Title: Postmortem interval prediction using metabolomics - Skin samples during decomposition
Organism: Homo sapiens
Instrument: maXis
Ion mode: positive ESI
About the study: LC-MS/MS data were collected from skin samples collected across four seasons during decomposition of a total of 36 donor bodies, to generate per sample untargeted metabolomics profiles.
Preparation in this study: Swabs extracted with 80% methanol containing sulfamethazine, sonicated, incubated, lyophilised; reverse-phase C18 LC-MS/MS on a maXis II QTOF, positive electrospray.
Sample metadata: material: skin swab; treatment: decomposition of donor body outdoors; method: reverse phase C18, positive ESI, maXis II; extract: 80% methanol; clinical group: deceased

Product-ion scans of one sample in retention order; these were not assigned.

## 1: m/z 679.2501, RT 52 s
# m/z	rel. int.
365.1327	100.0
337.1078	64.5
366.1317	34.1
338.1068	20.3
366.0794	8.7
337.0350	7.6
367.1404	6.7
357.0276	4.3
365.0000	3.9
348.3371	3.8
420.9357	3.6
659.1356	3.6
520.1182	3.6
286.0647	3.4

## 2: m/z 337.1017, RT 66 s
# m/z	rel. int.
337.0996	100.0
335.3233	1.4
284.0126	1.4
334.0208	1.3
249.8689	0.8

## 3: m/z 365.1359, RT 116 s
# m/z	rel. int.
363.1140	100.0
341.0905	59.1
253.7443	40.9

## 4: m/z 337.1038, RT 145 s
# m/z	rel. int.
167.1106	100.0
335.1489	64.3
319.1184	57.1
303.1455	55.7
165.0907	45.7
334.3795	32.9
125.1443	25.7
272.2803	25.7
309.3835	25.7
333.8416	15.7

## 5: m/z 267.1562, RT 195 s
# m/z	rel. int.
267.1552	100.0
249.1148	45.5
97.0691	22.1
205.1694	20.8
211.1050	20.3
85.0674	20.0
155.0725	18.7
189.0746	18.4
181.0323	17.4
163.1137	16.1
128.1109	15.8
265.0994	14.2
221.1122	14.0
215.0002	13.4

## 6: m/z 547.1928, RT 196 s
# m/z	rel. int.
337.1051	100.0
338.1109	25.6
181.0529	25.3
233.0764	13.8
239.0140	7.5
343.0847	7.2
344.1058	4.9
335.1937	4.6
545.2382	4.5
335.1644	4.5
323.1396	4.3
81.0661	4.2
343.1231	4.1
335.1543	4.0

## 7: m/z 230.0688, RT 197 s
# m/z	rel. int.
105.0348	100.0
215.0205	90.9
230.0722	68.1
197.0127	54.1
212.1001	39.4
150.0585	38.0
163.0334	27.0
178.9961	26.0
207.0508	25.2
149.0525	24.6
160.9925	20.9
215.9948	19.5
225.0663	15.6
212.0667	13.6

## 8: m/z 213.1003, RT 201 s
# m/z	rel. int.
150.0629	100.0
149.0599	41.8
106.0396	40.1
151.0608	19.8
105.0350	17.5
97.0653	12.7
127.0812	12.1
177.0832	11.9
107.0333	11.4
196.1136	11.2
195.1027	11.0
150.0210	10.8
98.9801	10.6
150.0036	10.6

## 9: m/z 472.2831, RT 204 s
# m/z	rel. int.
177.1114	100.0
133.0889	86.6
233.0769	62.0
89.0642	55.3
261.0898	49.7
134.0905	42.3
283.1889	35.6
263.1231	32.4
89.0454	30.6
221.1413	29.2
249.1366	27.8
307.1818	27.5
183.0727	26.4
133.0641	24.3

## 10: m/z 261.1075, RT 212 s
# m/z	rel. int.
261.1052	100.0
243.1151	24.9
197.1086	14.5
145.0744	14.3
203.0559	12.6
209.1572	10.3
212.0415	9.4
228.1021	9.1
141.9782	4.4
174.1670	4.4

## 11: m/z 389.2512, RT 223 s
# m/z	rel. int.
389.2552	100.0
167.0262	11.0
337.1007	10.7
387.1291	9.3
314.1122	6.8
370.1331	6.4
270.0707	6.2
249.0899	6.0
233.0504	5.8
167.0701	5.7
149.0221	5.4
369.1285	5.3
287.0994	5.2
209.0366	5.0

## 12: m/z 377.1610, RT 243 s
# m/z	rel. int.
258.0988	100.0
313.0937	22.3
295.0824	15.9
160.9905	14.1
105.0344	12.9
215.0186	9.1
259.0998	8.7
191.0611	7.9
149.0598	7.5
178.9946	5.8
260.0928	5.7
313.0622	4.9
249.0966	4.5
197.0087	3.5

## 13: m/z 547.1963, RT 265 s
# m/z	rel. int.
337.1043	100.0
338.1063	27.2
233.0836	23.0
395.6950	6.3
429.2303	5.6
322.7413	5.4
161.1064	5.1
439.3542	5.1
207.1275	4.9
386.9812	4.9
337.0337	4.8
512.1961	4.8
242.1678	4.7
545.3192	4.6

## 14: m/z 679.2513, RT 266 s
# m/z	rel. int.
365.1357	100.0
337.1041	93.7
366.1345	20.1
338.1100	14.9
351.2174	9.3
367.1741	7.8
184.1061	7.1
353.2069	6.2
229.1146	6.0
366.0794	5.6
594.2713	5.6
348.1085	5.1
79.0564	4.9
265.1303	4.9

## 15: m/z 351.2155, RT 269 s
# m/z	rel. int.
293.1168	100.0
295.0470	94.7
114.0766	84.2
151.0482	84.2
349.1947	82.9
205.1057	81.5
171.1380	80.2
309.2210	80.2
211.0658	78.9
293.1823	76.3
167.1470	75.0
317.2498	65.7
99.0443	63.1
334.1756	56.5

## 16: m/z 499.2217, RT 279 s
# m/z	rel. int.
261.1049	100.0
262.1034	18.0
337.1069	14.6
259.0963	10.2
221.1313	8.1
168.8718	7.7
381.1924	7.4
177.0615	7.1
265.1394	7.1
210.0961	7.0
497.3124	6.5
201.1158	6.0
209.1543	6.0
497.2273	6.0

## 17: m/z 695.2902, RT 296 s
# m/z	rel. int.
635.2303	100.0
575.2576	86.5
693.3325	74.2
155.0616	69.9
351.2173	68.7
253.1564	67.4
221.1186	62.6
381.2233	55.2
636.2514	55.2
636.2857	55.2
576.2339	49.7
256.1415	49.1
181.0701	47.2
269.1910	47.2

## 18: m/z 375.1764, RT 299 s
# m/z	rel. int.
375.1763	100.0
149.0573	38.5
373.1575	30.7
263.0468	20.6
107.0933	15.9
164.0857	14.1
341.0682	14.1
221.0823	13.3
123.1224	13.0
245.0858	12.8
331.1848	12.8
184.1153	11.7
150.0482	11.5
359.2050	10.7

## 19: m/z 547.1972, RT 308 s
# m/z	rel. int.
337.1026	100.0
233.0765	22.9
338.0980	19.5
545.3123	8.9
337.1688	7.9
234.0828	7.3
545.2672	6.4
544.3319	6.0
337.2359	6.0
262.2305	5.9
117.0592	5.1
335.2187	4.9
492.3474	4.6
133.0865	4.5

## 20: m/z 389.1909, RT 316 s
# m/z	rel. int.
389.1906	100.0
233.0748	10.8
163.0760	10.0
359.1265	8.3
306.2513	7.9
172.9395	6.6
207.0612	6.6
233.0358	6.6
178.0987	6.0
341.1447	5.9
105.0291	5.6
201.1648	5.2
211.1377	5.2
185.1346	5.1

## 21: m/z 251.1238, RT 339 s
# m/z	rel. int.
251.1258	100.0
244.9843	12.9
156.0856	9.7
171.1245	7.8
221.0736	6.9
233.1099	5.6
235.1868	5.4
169.1612	4.9
233.1408	4.2
204.9357	2.7
116.9157	2.6
164.8185	2.6
171.1529	2.6

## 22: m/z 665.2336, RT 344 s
# m/z	rel. int.
351.1191	100.0
337.1017	48.9
352.1216	17.4
338.1071	8.7
353.1276	5.3

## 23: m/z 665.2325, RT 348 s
# m/z	rel. int.
351.1196	100.0
337.1067	56.2
663.4228	42.2
338.1042	19.1
352.1180	13.2
663.2778	11.9
339.1151	11.4
437.1956	9.8
323.1909	9.0
350.2270	8.9
351.2001	8.5
350.2049	8.1
165.0893	7.4
351.0524	7.4

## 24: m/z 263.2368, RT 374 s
# m/z	rel. int.
245.2284	100.0
121.1071	57.2
95.0856	40.1
119.0923	36.9
246.2316	35.6
175.1504	34.7
165.1319	32.4
92.0617	29.7
110.0964	28.4
163.1370	23.9
206.1828	21.6
137.1300	20.7
123.1101	19.8
155.1351	18.0

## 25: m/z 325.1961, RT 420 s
# m/z	rel. int.
325.1982	100.0
307.2592	3.8
309.2094	1.4
186.2183	1.4
193.0991	1.2
91.0549	1.2
321.1018	1.2
211.1956	1.2
303.1694	1.2
167.1403	1.2
136.9952	1.1
151.1414	1.1
307.1979	1.0
253.2076	0.9

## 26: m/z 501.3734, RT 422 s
# m/z	rel. int.
501.3788	100.0
499.3638	10.8
117.0541	4.8
261.1052	4.0
499.2574	3.2
117.0867	2.6
161.1087	2.5
131.0399	2.4
319.1354	2.3
293.1777	2.1
227.0955	2.0
294.2159	2.0
401.2883	2.0
388.7513	1.9

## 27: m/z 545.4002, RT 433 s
# m/z	rel. int.
545.4017	100.0
337.1057	24.3
233.0873	9.5
338.1052	8.0
523.1953	3.4
233.0654	3.2
543.4005	3.1
193.0766	2.9
243.1214	2.7
469.3249	2.5
251.1807	2.4
543.3723	2.4
229.0976	2.4
526.3809	2.3

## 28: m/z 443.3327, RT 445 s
# m/z	rel. int.
441.3202	100.0
397.3415	61.9
403.3543	61.3
441.2477	51.3
187.1318	50.0
159.0677	49.4
156.0898	48.8
189.1633	46.9
171.1130	46.3
427.3287	46.3
424.3522	43.1
177.1330	42.5
121.0785	40.6
441.3654	40.0

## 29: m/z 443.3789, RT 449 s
# m/z	rel. int.
441.3337	100.0
203.0171	90.4
443.3851	72.3
149.1336	62.7
189.1667	57.0
217.2014	54.8
213.0816	53.1
425.3777	48.6
257.2212	46.9
206.1714	44.6
205.1894	42.9
371.2063	42.9
353.3026	40.7
405.3090	40.1

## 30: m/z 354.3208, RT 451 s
# m/z	rel. int.
354.3170	100.0
335.3004	88.7
135.1199	58.5
313.2837	57.6
141.0920	54.7
331.2830	50.9
334.2694	50.0
131.0884	49.0
199.1481	46.2
255.2303	46.2
191.1286	45.3
226.1617	45.3
332.2744	39.6
313.1989	36.8
